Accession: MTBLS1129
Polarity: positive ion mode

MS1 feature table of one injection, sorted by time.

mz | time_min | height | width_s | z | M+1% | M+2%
275.987 | 0.06 | 3.0e3 | 5 | - | - | -
307.937 | 0.06 | 2.1e3 | 2 | - | - | -
241.999 | 0.07 | 2.6e3 | 2 | - | - | -
232.927 | 0.08 | 6.9e3 | 3 | - | - | -
260.925 | 0.08 | 2.7e3 | 14 | - | - | -
232.930 | 0.09 | 6.5e3 | 3 | - | - | -
307.913 | 0.09 | 1.9e3 | 2 | - | - | -
211.959 | 0.10 | 1.7e3 | 4 | - | - | -
194.155 | 0.10 | 4.5e3 | 16 | - | - | -
220.169 | 0.10 | 3.6e3 | 8 | - | - | -
249.918 | 0.10 | 2.0e3 | 15 | - | - | -
208.944 | 0.12 | 2.8e3 | 12 | - | - | -
263.932 | 0.14 | 2.9e3 | 10 | - | - | -
322.976 | 0.14 | 1.7e3 | 3 | - | - | -
232.930 | 0.15 | 6.6e3 | 2 | - | - | -
403.920 | 0.15 | 2.1e3 | 6 | - | - | -
218.000 | 0.16 | 1.8e3 | 4 | - | - | -
219.159 | 0.17 | 1.6e3 | 6 | - | - | -
230.893 | 0.20 | 3.5e3 | 4 | - | - | -
357.083 | 0.21 | 3.7e3 | 10 | - | - | -
307.911 | 0.22 | 2.1e3 | 3 | - | - | -
217.997 | 0.22 | 1.6e3 | 2 | - | - | -
215.924 | 0.23 | 1.6e3 | 13 | - | - | -
232.930 | 0.24 | 6.5e3 | 5 | - | - | -
278.939 | 0.25 | 2.2e3 | 3 | - | - | -
403.918 | 0.25 | 1.8e3 | 6 | - | - | -
238.071 | 0.26 | 1.6e3 | 4 | - | - | -
98.962 | 0.26 | 9.3e3 | 2 | - | - | -
156.990 | 0.26 | 6.3e3 | 2 | - | - | -
230.889 | 0.26 | 4.8e3 | 4 | - | - | -
115.965 | 0.26 | 3.4e3 | 2 | - | - | -
100.957 | 0.26 | 3.3e3 | 2 | - | - | -
293.927 | 0.26 | 2.0e3 | 2 | - | - | -
149.952 | 0.26 | 1.9e3 | 2 | - | - | -
175.003 | 0.27 | 2.1e3 | 3 | - | - | -
307.906 | 0.27 | 2.1e3 | 2 | - | - | -
271.920 | 0.27 | 4.4e3 | 8 | - | - | -
261.898 | 0.27 | 1.9e3 | 6 | - | - | -
297.118 | 0.27 | 1.8e3 | 3 | - | - | -
295.121 | 0.28 | 2.6e3 | 2 | - | - | -
